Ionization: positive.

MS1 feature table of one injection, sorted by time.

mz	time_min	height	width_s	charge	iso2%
130.964	11.86	2.6e1	5	-	-
172.969	11.86	1.0e1	2	-	-
153.980	11.86	8.1e0	4	-	-
111.975	11.87	1.1e1	7	-	-
186.957	11.88	4.3e1	6	-	-
101.504	11.88	8.1e0	4	-	-
186.964	11.90	4.1e1	3	-	-
158.957	11.91	6.1e1	3	-	-
507.265	11.91	1.8e1	7	-	-
140.957	11.91	1.4e1	5	-	-
489.256	11.91	2.7e1	7	-	-
113.010	11.91	1.5e1	4	-	-
496.335	11.93	3.0e1	3	-	-
141.983	11.93	2.1e1	6	-	-
112.514	11.93	2.0e1	10	-	-
335.250	11.95	3.7e1	8	-	-
159.962	11.95	1.1e1	4	-	-
111.517	11.96	3.5e1	20	-	-
130.963	11.96	2.3e1	13	-	-
138.971	11.97	1.4e1	4	-	-
455.211	11.97	1.3e1	6	-	-
137.968	11.97	1.3e1	6	-	-
112.518	11.98	1.7e1	5	-	-
165.984	11.98	1.6e1	6	-	-
117.960	11.99	1.3e1	5	-	-
485.387	12.00	1.3e1	4	-	-
128.948	12.01	2.7e1	6	-	-
102.025	12.01	1.1e1	3	-	-
143.959	12.02	3.7e1	20	-	-
243.885	12.02	1.5e1	5	-	-
125.965	12.02	1.2e1	4	-	-
415.304	12.02	3.6e1	4	-	-
454.367	12.02	2.9e1	5	-	-
101.067	12.02	1.5e1	7	-	-
336.279	12.03	3.6e1	4	-	-
128.951	12.03	2.9e1	8	-	-
269.208	12.04	3.9e1	9	-	-
577.376	12.04	2.4e1	3	-	-
511.370	12.04	2.0e1	3	-	-
529.403	12.04	1.6e1	4	-	-
533.352	12.06	4.1e1	4	-	-
110.016	12.06	3.7e1	16	-	-
145.961	12.06	1.3e1	6	-	-
839.515	12.07	1.2e1	3	-	-
140.997	12.08	1.9e1	5	-	-
485.375	12.08	2.7e1	4	-	-
393.317	12.08	1.9e1	5	-	-
291.247	12.09	5.1e1	6	-	-
423.325	12.10	5.4e1	5	-	-
410.342	12.10	4.6e1	5	-	-
184.982	12.10	3.9e1	14	-	-
142.989	12.10	1.6e1	6	-	-
366.317	12.11	6.0e1	4	-	-
371.269	12.11	4.9e1	4	-	-
241.884	12.11	2.5e1	8	-	-
861.457	12.11	8.1e0	5	-	-
165.986	12.12	1.8e1	6	-	-
186.961	12.13	4.7e1	7	-	-
459.323	12.13	3.6e1	7	-	-
112.951	12.13	9.1e0	3	-	-
415.294	12.14	4.6e1	8	-	-
137.965	12.14	1.3e1	4	-	-
115.963	12.15	3.0e1	19	-	-
327.248	12.17	4.8e1	7	-	-
140.992	12.18	3.7e1	4	-	-
182.961	12.18	2.4e1	5	-	-
349.294	12.18	1.9e1	5	-	-
139.988	12.19	4.9e1	4	-	-
125.968	12.19	1.4e1	4	-	-
144.980	12.19	1.3e1	4	-	-
124.959	12.19	1.1e1	4	-	-
349.287	12.19	2.5e1	6	-	-
327.243	12.20	4.3e1	5	-	-
328.253	12.20	1.4e1	5	-	-
140.949	12.20	1.3e1	5	-	-
101.508	12.20	1.0e1	5	-	-
139.985	12.21	5.6e1	48	-	-
839.474	12.21	1.9e1	5	-	-
126.965	12.21	1.1e1	4	-	-
313.897	12.22	1.0e1	6	-	-
101.068	12.23	2.0e1	3	-	-
241.880	12.24	2.8e1	6	-	-
115.964	12.24	2.7e1	10	-	-
128.950	12.24	2.5e1	6	-	-
140.988	12.24	2.1e1	3	-	-
117.952	12.24	1.3e1	3	-	-
245.874	12.24	8.1e0	3	-	-
102.504	12.26	8.1e0	3	-	-
114.963	12.27	8.1e0	4	-	-
393.321	12.28	1.0e1	5	-	-
141.957	12.29	5.1e1	4	-	-
140.993	12.29	2.9e1	8	-	-
493.311	12.29	2.7e1	4	-	-
154.969	12.29	2.6e1	5	-	-
113.013	12.30	2.8e1	15	-	-
165.985	12.30	1.8e1	9	-	-
523.354	12.30	2.4e1	7	-	-
130.965	12.30	1.4e1	9	-	-
371.270	12.32	2.0e1	5	-	-
102.026	12.32	8.1e0	6	-	-
128.954	12.33	2.2e1	4	-	-
283.225	12.35	1.7e1	6	-	-
125.965	12.35	1.6e1	4	-	-
101.074	12.35	1.6e1	4	-	-
349.303	12.35	1.0e1	7	-	-
111.966	12.35	8.1e0	8	-	-
137.966	12.35	1.7e1	5	-	-
117.959	12.35	1.6e1	5	-	-
157.998	12.35	1.1e1	6	-	-
144.980	12.35	8.4e0	5	-	-
143.958	12.36	4.2e1	18	-	-
335.253	12.37	1.5e1	8	-	-
158.003	12.39	1.3e1	4	-	-
196.000	12.39	7.7e0	3	-	-
415.296	12.40	1.4e1	5	-	-
114.071	12.40	1.1e1	3	-	-
184.980	12.41	3.9e1	7	-	-
243.887	12.42	1.9e1	6	-	-
115.965	12.43	2.8e1	5	-	-
142.986	12.43	1.6e1	8	-	-
112.517	12.44	2.4e1	9	-	-
144.977	12.45	1.4e1	3	-	-
182.962	12.46	4.1e1	4	-	-
140.992	12.46	2.8e1	4	-	-
124.958	12.47	9.1e0	4	-	-
110.016	12.48	4.3e1	28	-	-
128.951	12.48	2.6e1	13	-	-
101.007	12.49	1.0e1	6	-	-
561.388	12.51	1.9e1	6	-	-
141.961	12.51	5.9e1	8	-	-
243.880	12.51	2.3e1	4	-	-
245.882	12.51	9.1e0	4	-	-
153.974	12.51	8.1e0	4	-	-
241.884	12.52	2.8e1	7	-	-
165.983	12.52	1.7e1	4	-	-
182.961	12.53	2.9e1	7	-	-
184.985	12.54	4.4e1	11	-	-
101.071	12.56	1.3e1	6	-	-
145.960	12.57	1.8e1	5	-	-
111.978	12.57	1.1e1	3	-	-
124.957	12.57	8.1e0	6	-	-
522.345	12.59	5.4e1	7	-	-
157.996	12.59	1.1e1	3	-	-
182.959	12.60	3.2e1	6	-	-
101.505	12.60	1.0e1	10	-	-
429.307	12.61	1.9e1	4	-	-
125.967	12.61	1.3e1	5	-	-
158.962	12.62	4.2e1	5	-	-
113.012	12.62	2.5e1	10	-	-
137.963	12.62	1.5e1	5	-	-
145.950	12.62	2.4e1	10	-	-
301.139	12.63	4.7e1	5	-	-
149.022	12.63	3.3e1	4	-	-
512.413	12.63	2.4e1	6	-	-
100.007	12.63	1.9e1	11	-	-
468.382	12.63	1.6e1	5	-	-
165.982	12.65	2.2e1	2	-	-
243.879	12.65	2.0e1	5	-	-
101.508	12.66	1.2e1	4	-	-
184.984	12.67	4.5e1	4	-	-
451.358	12.67	9.1e0	4	-	-
143.956	12.68	4.2e1	14	-	-
138.965	12.68	1.3e1	3	-	-
158.005	12.68	1.1e1	5	-	-
115.962	12.69	3.4e1	15	-	-
313.897	12.71	9.1e0	4	-	-
111.518	12.72	4.3e1	38	-	-
366.369	12.73	9.1e0	3	-	-
143.960	12.73	4.6e1	7	-	-
474.335	12.73	1.2e1	6	-	-
139.986	12.74	6.8e1	34	-	-
223.983	12.74	2.1e1	5	-	-
243.882	12.75	2.2e1	6	-	-
184.983	12.76	5.6e1	11	-	-
158.961	12.76	4.5e1	12	-	-
143.956	12.77	4.8e1	4	-	-
429.311	12.78	5.5e1	8	-	-
113.014	12.79	1.9e1	7	-	-
143.071	12.79	1.3e1	7	-	-
100.010	12.79	2.0e1	4	-	-
101.069	12.79	1.9e1	9	-	-
178.988	12.79	1.5e1	8	-	-
111.979	12.79	1.2e1	4	-	-
113.964	12.80	4.2e1	5	-	-
284.912	12.80	1.5e1	6	-	-
130.961	12.81	1.4e1	8	-	-
157.080	12.82	2.3e1	26	-	-
145.951	12.82	2.1e1	5	-	-
138.971	12.82	1.4e1	8	-	-
142.988	12.83	1.2e1	6	-	-
430.326	12.83	1.1e1	5	-	-
258.898	12.83	1.0e1	6	-	-
143.959	12.84	5.1e1	5	-	-
282.899	12.84	1.0e1	2	-	-
117.955	12.84	1.0e1	5	-	-
165.984	12.85	1.9e1	5	-	-
284.902	12.85	1.1e1	4	-	-
124.956	12.85	8.1e0	9	-	-
182.963	12.87	4.1e1	10	-	-
386.288	12.87	1.1e1	6	-	-
